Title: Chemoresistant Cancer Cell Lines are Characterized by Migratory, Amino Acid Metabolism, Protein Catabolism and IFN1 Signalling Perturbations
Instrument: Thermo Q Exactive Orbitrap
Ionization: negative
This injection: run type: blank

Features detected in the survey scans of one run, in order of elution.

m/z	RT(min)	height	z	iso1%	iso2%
408.6308	5.12	2.3e5	-	-	-
154.0871	5.12	2.2e5	-	-	-
202.1527	5.12	1.9e5	-	-	-
124.9052	5.12	1.6e5	-	-	-
199.1337	5.12	1.4e5	-	-	-
499.5611	5.15	1.8e5	-	-	-
241.2171	5.16	2.0e5	-	-	-
180.9178	5.16	1.6e5	-	-	-
177.0917	5.18	1.9e5	-	-	-
319.7601	5.19	1.9e5	-	-	-
624.3569	5.21	2.3e5	-	-	-
650.4958	5.21	2.1e5	-	-	-
160.9491	5.21	1.6e5	-	-	-
146.0537	5.22	1.8e5	-	-	-
391.6883	5.22	1.2e5	-	-	-
114.9048	5.24	2.9e5	-	-	-
121.9306	5.24	2.4e5	-	-	-
154.0871	5.25	1.4e5	-	-	-
292.8006	5.27	3.1e5	-	-	-
411.6924	5.27	2.2e5	-	-	-
256.7999	5.27	2.0e5	-	-	-
157.1231	5.29	3.1e5	-	-	-
171.8713	5.29	1.5e5	-	-	-
116.9306	5.29	1.3e5	-	-	-
317.7285	5.30	1.7e5	-	-	-
232.7190	5.30	1.7e5	-	-	-
263.7778	5.30	1.6e5	-	-	-
221.1544	5.30	1.2e5	-	-	-
324.7564	5.32	1.9e5	-	-	-
485.5908	5.33	2.3e5	-	-	-
114.9319	5.33	2.2e5	-	-	-
138.9261	5.33	2.1e5	-	-	-
474.6624	5.33	1.9e5	-	-	-
169.8731	5.33	1.5e5	-	-	-
367.7291	5.33	1.5e5	-	-	-
538.4443	5.36	2.7e5	-	-	-
416.6218	5.36	1.7e5	-	-	-
332.6387	5.38	2.3e5	-	-	-
204.8979	5.38	2.2e5	-	-	-
139.8968	5.38	1.6e5	-	-	-
200.1290	5.39	1.8e5	-	-	-
567.5566	5.41	5.7e5	-	-	-
182.8499	5.41	3.0e5	-	-	-
180.8640	5.41	2.7e5	-	-	-
501.5596	5.42	2.5e5	-	-	-
124.9052	5.42	1.8e5	-	-	-
206.0464	5.44	2.0e5	-	-	-
411.6916	5.44	1.7e5	-	-	-
503.5576	5.45	2.3e5	-	-	-
634.3456	5.45	2.3e5	-	-	-
121.9306	5.45	2.1e5	-	-	-
250.0363	5.45	2.1e5	-	-	-
91.0219	5.45	2.0e5	-	-	-
213.7900	5.45	1.8e5	-	-	-
320.7210	5.45	1.7e5	-	-	-
115.0762	5.45	1.5e5	-	-	-
585.5226	5.47	2.5e5	-	-	-
483.5933	5.47	2.5e5	-	-	-
453.3348	5.47	1.8e5	-	-	-
413.6903	5.47	1.7e5	-	-	-
294.7993	5.48	3.8e5	-	-	-
215.8358	5.48	3.0e5	-	-	-
168.0499	5.48	2.0e5	-	-	-
228.9314	5.48	1.6e5	-	-	-
205.8671	5.50	5.5e5	-	-	-
480.6216	5.50	2.1e5	-	-	-
269.2479	5.50	1.5e5	-	-	-
416.5889	5.50	1.5e5	-	-	-
171.1026	5.50	1.5e5	-	-	-
290.0126	5.50	1.4e5	-	-	-
114.9049	5.51	3.5e5	-	-	-
654.4909	5.51	3.3e5	-	-	-
314.7481	5.51	1.8e5	-	-	-
388.6955	5.53	3.0e5	-	-	-
189.8372	5.53	2.8e5	-	-	-
123.8975	5.53	1.5e5	-	-	-
406.6612	5.54	1.9e5	-	-	-
160.9491	5.57	1.9e5	-	-	-
171.8712	5.57	1.7e5	-	-	-
116.9305	5.57	1.3e5	-	-	-
232.8244	5.59	1.9e5	-	-	-
498.5880	5.59	1.7e5	-	-	-
471.6346	5.59	1.3e5	-	-	-
535.2892	5.60	3.2e5	-	-	-
385.7217	5.60	2.3e5	-	-	-
499.5614	5.60	1.9e5	-	-	-
278.7694	5.60	1.3e5	-	-	-
213.8380	5.62	2.2e5	-	-	-
579.5284	5.65	3.5e5	-	-	-
477.6276	5.66	2.4e5	-	-	-
741.5012	5.68	2.7e5	-	-	-
327.6890	5.68	2.3e5	-	-	-
180.8524	5.68	1.9e5	-	-	-
92.0673	5.68	1.9e5	-	-	-
298.1897	5.68	1.7e5	-	-	-
411.6923	5.69	2.6e5	-	-	-
324.7565	5.71	2.6e5	-	-	-
376.7295	5.71	2.4e5	-	-	-
396.6937	5.71	2.3e5	-	-	-
202.1528	5.72	2.4e5	-	-	-
741.4281	5.72	1.6e5	-	-	-
170.9966	5.72	1.4e5	-	-	-
503.5574	5.74	2.5e5	-	-	-
221.8617	5.74	2.3e5	-	-	-
235.1699	5.74	2.2e5	-	-	-
122.9673	5.75	2.5e5	-	-	-
538.4437	5.75	2.2e5	-	-	-
390.6655	5.75	2.0e5	-	-	-
123.8969	5.75	1.8e5	-	-	-
374.7314	5.77	3.5e5	-	-	-
204.8977	5.77	2.5e5	-	-	-
233.8267	5.77	2.2e5	-	-	-
121.0293	5.77	1.9e5	-	-	-
294.8189	5.77	1.9e5	-	-	-
471.6350	5.77	1.8e5	-	-	-
212.8260	5.77	1.1e5	-	-	-
652.4925	5.79	3.9e5	-	-	-
296.7968	5.79	2.7e5	-	-	-
372.7338	5.79	2.0e5	-	-	-
384.6998	5.80	8.3e5	-	-	-
287.7972	5.82	6.0e5	-	-	-
365.7313	5.82	2.8e5	-	-	-
317.7293	5.82	2.8e5	-	-	-
143.1075	5.82	2.8e5	-	-	-
241.2168	5.82	2.4e5	-	-	-
474.6624	5.82	2.0e5	-	-	-
139.8967	5.82	1.6e5	-	-	-
186.9054	5.83	2.6e5	-	-	-
388.7275	5.83	2.5e5	-	-	-
258.7982	5.83	2.5e5	-	-	-
231.8291	5.83	2.0e5	-	-	-
367.7295	5.83	2.0e5	-	-	-
475.6302	5.85	4.3e5	-	-	-
119.9514	5.85	2.6e5	-	-	-
243.8143	5.86	1.7e5	-	-	-
184.9676	5.89	1.9e5	-	-	-
474.6013	5.89	1.2e5	-	-	-
322.7591	5.91	5.0e5	-	-	-
409.6548	5.91	2.4e5	-	-	-
314.7481	5.91	1.9e5	-	-	-
228.9312	5.91	1.4e5	-	-	-
121.9308	5.91	1.3e5	-	-	-
585.5227	5.92	2.2e5	-	-	-
187.8391	5.92	2.2e5	-	-	-
92.0679	5.92	1.4e5	-	-	-
406.6612	5.95	2.0e5	-	-	-
416.6222	5.95	1.7e5	-	-	-
278.7704	5.97	1.8e5	-	-	-
309.1728	5.97	1.5e5	-	-	-
203.8692	5.98	5.8e5	-	-	-
292.8006	6.00	2.2e5	-	-	-
390.6997	6.04	3.5e5	-	-	-
169.8731	6.04	2.1e5	-	-	-
121.9307	6.04	1.9e5	-	-	-
654.4912	6.06	2.8e5	-	-	-
171.1387	6.06	2.1e5	-	-	-
250.0364	6.07	2.0e5	-	-	-
228.9316	6.07	1.8e5	-	-	-
321.7582	6.07	1.6e5	-	-	-
121.0293	6.07	1.4e5	-	-	-
372.2219	6.07	1.4e5	-	-	-
481.5954	6.09	3.1e5	-	-	-
741.4216	6.09	1.3e5	-	-	-
294.1789	6.10	2.1e5	-	-	-
480.6222	6.10	1.6e5	-	-	-
124.9052	6.12	1.9e5	-	-	-
184.9676	6.13	2.3e5	-	-	-
263.7778	6.13	2.0e5	-	-	-
92.0670	6.15	1.6e5	-	-	-
324.7565	6.16	2.8e5	-	-	-
203.8685	6.18	5.9e5	-	-	-
232.7875	6.18	3.0e5	-	-	-
320.7615	6.18	2.8e5	-	-	-
284.2673	6.19	1.9e5	-	-	-
167.0575	6.21	2.7e5	-	-	-
650.4948	6.21	2.7e5	-	-	-
187.8391	6.21	2.2e5	-	-	-
538.4436	6.21	2.1e5	-	-	-
239.1399	6.22	1.9e5	-	-	-
537.2854	6.22	1.7e5	-	-	-
182.8497	6.22	1.7e5	-	-	-
207.8654	6.22	1.4e5	-	-	-
146.0538	6.24	2.3e5	-	-	-
499.5616	6.24	1.9e5	-	-	-
105.9320	6.24	1.7e5	-	-	-
477.6275	6.25	2.4e5	-	-	-
114.9319	6.25	2.1e5	-	-	-
406.6610	6.25	1.7e5	-	-	-
121.9306	6.27	2.1e5	-	-	-
221.8617	6.27	1.9e5	-	-	-
114.9158	6.27	1.7e5	-	-	-
324.7564	6.28	2.4e5	-	-	-
154.0871	6.28	1.7e5	-	-	-
171.8713	6.28	1.7e5	-	-	-
634.3449	6.28	1.6e5	-	-	-
139.0068	6.30	1.9e5	-	-	-
203.7967	6.32	2.2e5	-	-	-
288.1565	6.32	2.0e5	-	-	-
160.9492	6.32	1.6e5	-	-	-
292.7329	6.33	2.4e5	-	-	-
